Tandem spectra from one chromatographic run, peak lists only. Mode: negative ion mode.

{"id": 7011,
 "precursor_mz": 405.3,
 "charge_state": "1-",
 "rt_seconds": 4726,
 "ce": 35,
 "mzs": [293.0, 311.0, 342.4, 360.3, 361.7, 362.3, 378.3, 388.4, 389.1],
 "intensities": [0.10, 0.29, 0.22, 1.00, 0.04, 0.08, 0.04, 0.12, 0.16]}

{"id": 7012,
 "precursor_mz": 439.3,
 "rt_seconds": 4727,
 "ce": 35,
 "mzs": [136.0, 171.0, 242.9, 271.1, 285.3, 301.3, 330.9, 365.2, 367.2, 373.4, 375.4, 385.3, 391.4, 392.6, 393.5, 395.7, 401.3, 403.3, 409.3, 411.0, 421.2, 421.9],
 "intensities": [0.10, 0.08, 0.06, 0.13, 0.10, 0.18, 0.10, 0.19, 0.13, 0.17, 0.11, 0.11, 0.08, 0.15, 0.26, 0.15, 0.68, 0.42, 0.12, 0.09, 1.00, 0.07]}

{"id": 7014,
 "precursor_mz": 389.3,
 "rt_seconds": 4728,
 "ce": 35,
 "mzs": [247.3, 261.3, 275.3, 289.2, 303.3, 325.2, 343.2, 371.3, 372.4, 373.4],
 "intensities": [0.04, 0.04, 0.07, 0.12, 0.07, 0.06, 0.13, 1.00, 0.13, 0.16]}

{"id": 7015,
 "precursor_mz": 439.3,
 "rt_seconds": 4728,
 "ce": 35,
 "mzs": [146.9, 171.0, 182.4, 291.1, 309.4, 325.4, 329.2, 349.4, 355.3, 367.3, 371.1, 374.2, 393.0, 395.4, 397.3, 399.1, 403.2, 404.5, 419.1, 420.6, 421.4, 422.4],
 "intensities": [0.14, 0.07, 0.09, 0.24, 0.06, 0.15, 0.08, 0.16, 0.08, 0.05, 0.13, 0.10, 1.00, 0.22, 0.09, 0.12, 0.38, 0.06, 0.13, 0.15, 0.64, 0.08]}

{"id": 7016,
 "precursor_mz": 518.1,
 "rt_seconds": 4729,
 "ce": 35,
 "mzs": [446.1, 455.4, 482.3, 499.9, 501.5],
 "intensities": [0.07, 0.06, 1.00, 0.06, 0.10]}

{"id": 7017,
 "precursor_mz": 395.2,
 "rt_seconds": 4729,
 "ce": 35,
 "mzs": [323.0, 331.1, 359.1, 376.9, 377.5],
 "intensities": [0.06, 1.00, 0.06, 0.12, 0.10]}

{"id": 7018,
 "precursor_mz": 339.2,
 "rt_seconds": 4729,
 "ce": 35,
 "mzs": [183.0, 184.1, 295.1, 321.3, 323.2],
 "intensities": [0.09, 0.05, 0.13, 1.00, 0.06]}

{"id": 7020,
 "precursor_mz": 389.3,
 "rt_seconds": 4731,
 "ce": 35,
 "mzs": [143.2, 191.1, 219.1, 233.2, 247.1, 261.0, 275.4, 280.9, 289.3, 303.2, 325.1, 329.1, 342.9, 343.5, 353.5, 371.3, 372.2, 373.4],
 "intensities": [0.05, 0.06, 0.05, 0.10, 0.10, 0.06, 0.06, 0.04, 0.32, 0.10, 0.08, 0.05, 0.11, 0.08, 0.04, 1.00, 0.19, 0.25]}

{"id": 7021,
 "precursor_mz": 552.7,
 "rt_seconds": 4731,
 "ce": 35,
 "mzs": [203.8, 205.0, 220.0, 221.2, 221.9, 222.9, 342.0, 454.3, 454.9, 456.3, 457.4, 462.0, 480.2, 485.2, 489.2, 493.3, 507.1, 508.9, 514.4, 516.4, 534.3, 535.2],
 "intensities": [0.36, 0.05, 0.06, 0.05, 0.42, 0.09, 0.07, 0.08, 0.06, 1.00, 0.09, 0.15, 0.05, 0.06, 0.06, 0.04, 0.10, 0.08, 0.31, 0.16, 0.07, 0.05]}

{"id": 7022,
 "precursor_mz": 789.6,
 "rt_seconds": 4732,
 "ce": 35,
 "mzs": [444.1, 457.1, 458.4, 459.2, 571.5, 681.4, 693.2, 697.5, 715.2, 721.7, 725.6, 727.5, 743.6, 745.6, 746.2, 753.1, 765.8, 771.2, 771.9, 781.2, 785.7, 789.8],
 "intensities": [0.12, 0.41, 0.84, 0.14, 0.26, 0.14, 0.17, 0.28, 0.13, 0.30, 0.14, 0.10, 1.00, 0.15, 0.19, 0.18, 0.17, 0.14, 0.21, 0.16, 0.14, 0.29]}

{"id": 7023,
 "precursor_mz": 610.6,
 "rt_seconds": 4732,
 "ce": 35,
 "mzs": [280.0, 294.4, 339.3, 388.3, 416.1, 441.2, 485.2, 514.3, 528.5, 538.0, 541.4, 547.2, 563.8, 564.8, 566.8, 569.1, 574.3, 575.5, 592.1, 592.9, 595.4, 610.8],
 "intensities": [0.40, 0.13, 0.08, 0.09, 0.22, 0.15, 0.09, 0.44, 0.17, 0.09, 0.14, 0.12, 0.11, 0.13, 0.08, 0.07, 0.45, 0.34, 1.00, 0.13, 0.24, 0.04]}

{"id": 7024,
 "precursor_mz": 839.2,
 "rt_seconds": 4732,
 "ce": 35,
 "mzs": [367.1, 385.3, 447.1, 497.6, 508.1, 602.8, 612.7, 714.7, 755.2, 763.2, 782.6, 792.6, 795.7, 802.8, 809.7, 837.3, 839.0],
 "intensities": [1.00, 0.09, 0.09, 0.10, 0.92, 0.19, 0.16, 0.18, 0.39, 0.84, 0.09, 0.34, 0.55, 0.12, 0.32, 0.12, 0.69]}

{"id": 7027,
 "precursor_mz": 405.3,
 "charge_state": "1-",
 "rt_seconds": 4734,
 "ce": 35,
 "mzs": [293.1, 310.9, 342.4, 360.2, 362.3, 363.2, 387.4, 388.1, 389.0],
 "intensities": [0.08, 0.36, 0.30, 1.00, 0.08, 0.06, 0.08, 0.11, 0.11]}

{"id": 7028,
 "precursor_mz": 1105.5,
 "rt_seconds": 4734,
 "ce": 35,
 "mzs": [411.2, 743.8, 746.4, 758.5, 949.1, 1001.2, 1035.6, 1036.9, 1043.9, 1061.8, 1069.4, 1072.3],
 "intensities": [0.19, 0.52, 0.87, 0.76, 0.41, 0.59, 0.39, 0.78, 0.85, 1.00, 0.15, 0.55]}

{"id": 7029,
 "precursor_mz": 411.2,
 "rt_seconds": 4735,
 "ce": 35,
 "mzs": [143.8, 157.2, 275.1, 287.1, 307.2, 316.9, 327.2, 331.3, 339.3, 343.4, 357.2, 365.4, 366.8, 369.1, 375.2, 377.1, 380.8, 390.7, 391.5, 393.0, 393.7, 395.3],
 "intensities": [0.12, 0.06, 0.07, 0.09, 0.09, 0.06, 0.15, 0.08, 0.89, 0.26, 0.28, 0.29, 0.05, 0.06, 0.11, 0.12, 0.11, 0.20, 0.07, 1.00, 0.05, 0.34]}

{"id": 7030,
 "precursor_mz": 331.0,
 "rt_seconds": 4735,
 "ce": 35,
 "mzs": [285.0, 313.2],
 "intensities": [0.07, 1.00]}

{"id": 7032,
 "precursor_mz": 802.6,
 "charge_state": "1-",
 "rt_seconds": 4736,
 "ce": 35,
 "mzs": [458.3, 471.7, 666.1, 742.7, 756.6, 757.2, 784.5],
 "intensities": [0.04, 0.07, 0.07, 1.00, 0.08, 0.05, 0.12]}

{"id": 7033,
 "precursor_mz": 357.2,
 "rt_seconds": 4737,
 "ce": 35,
 "mzs": [257.2, 271.2, 299.4, 323.4, 339.3, 341.3],
 "intensities": [0.05, 0.04, 0.05, 0.12, 1.00, 0.12]}

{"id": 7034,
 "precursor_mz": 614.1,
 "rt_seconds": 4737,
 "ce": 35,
 "mzs": [205.3, 262.1, 316.1, 407.4, 410.1, 480.6, 546.4, 563.4, 568.2, 570.1, 570.8, 572.7, 584.0, 595.8, 597.4, 604.9],
 "intensities": [0.07, 0.18, 0.20, 0.14, 0.05, 0.25, 0.12, 0.20, 1.00, 0.13, 0.31, 0.05, 0.11, 0.83, 0.40, 0.12]}

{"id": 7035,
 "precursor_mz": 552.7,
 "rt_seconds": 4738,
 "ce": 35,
 "mzs": [159.6, 203.8, 220.0, 221.9, 223.0, 342.7, 454.3, 456.2, 457.2, 480.0, 506.0, 506.9, 509.2, 514.4, 516.3, 517.4, 535.1, 553.1],
 "intensities": [0.04, 0.12, 0.04, 1.00, 0.05, 0.05, 0.04, 0.91, 0.22, 0.04, 0.05, 0.14, 0.09, 0.06, 0.15, 0.11, 0.06, 0.12]}

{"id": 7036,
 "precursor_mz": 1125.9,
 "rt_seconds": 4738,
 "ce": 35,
 "mzs": [498.8, 765.2, 776.9, 945.0, 963.7, 973.7, 1029.6, 1065.4, 1080.2, 1089.9, 1108.7, 1111.3, 1126.0],
 "intensities": [0.11, 0.10, 0.51, 0.11, 0.07, 0.17, 0.55, 0.26, 0.70, 0.38, 1.00, 0.55, 0.06]}

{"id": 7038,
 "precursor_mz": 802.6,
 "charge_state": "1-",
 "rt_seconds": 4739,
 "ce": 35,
 "mzs": [458.1, 738.7, 742.5, 756.0, 756.6],
 "intensities": [0.05, 0.05, 1.00, 0.04, 0.09]}

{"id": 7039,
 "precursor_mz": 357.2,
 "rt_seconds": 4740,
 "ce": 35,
 "mzs": [229.2, 285.2, 323.3, 339.3, 341.4],
 "intensities": [0.06, 0.10, 0.16, 1.00, 0.11]}

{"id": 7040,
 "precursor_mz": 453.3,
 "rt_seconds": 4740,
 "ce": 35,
 "mzs": [407.3, 435.2],
 "intensities": [1.00, 0.06]}

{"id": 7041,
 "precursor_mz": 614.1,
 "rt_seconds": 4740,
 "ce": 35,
 "mzs": [184.0, 339.3, 361.0, 463.4, 473.9, 483.1, 527.9, 541.4, 546.3, 554.6, 568.1, 570.0, 583.7, 584.9, 586.0, 591.5, 596.3, 596.9, 604.5, 605.5, 613.9],
 "intensities": [0.23, 0.14, 0.31, 0.11, 0.67, 0.15, 0.20, 0.16, 0.36, 0.53, 1.00, 0.46, 0.20, 0.27, 0.10, 0.06, 0.94, 0.13, 0.65, 0.58, 0.12]}

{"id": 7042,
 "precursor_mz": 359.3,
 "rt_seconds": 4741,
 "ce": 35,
 "mzs": [340.5, 341.3],
 "intensities": [0.15, 1.00]}

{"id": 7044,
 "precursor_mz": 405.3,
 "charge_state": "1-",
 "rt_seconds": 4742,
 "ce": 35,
 "mzs": [341.3, 359.3, 387.3],
 "intensities": [0.24, 1.00, 0.13]}

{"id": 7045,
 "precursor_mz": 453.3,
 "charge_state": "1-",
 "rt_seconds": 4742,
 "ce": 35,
 "mzs": [407.4, 435.1],
 "intensities": [1.00, 0.07]}

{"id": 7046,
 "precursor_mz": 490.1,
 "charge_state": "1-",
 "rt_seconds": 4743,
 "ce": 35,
 "mzs": [445.5, 446.4, 454.3, 455.3, 456.3],
 "intensities": [0.09, 0.06, 0.58, 0.26, 1.00]}

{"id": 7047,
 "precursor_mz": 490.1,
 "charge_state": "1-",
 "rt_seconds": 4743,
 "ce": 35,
 "mzs": [443.2, 444.5, 454.3],
 "intensities": [0.05, 0.06, 1.00]}

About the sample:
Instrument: LTQ-FT (Thermo Fisher Scientific)
Sample: blank injection
Study: LC-MS analysis of parsley
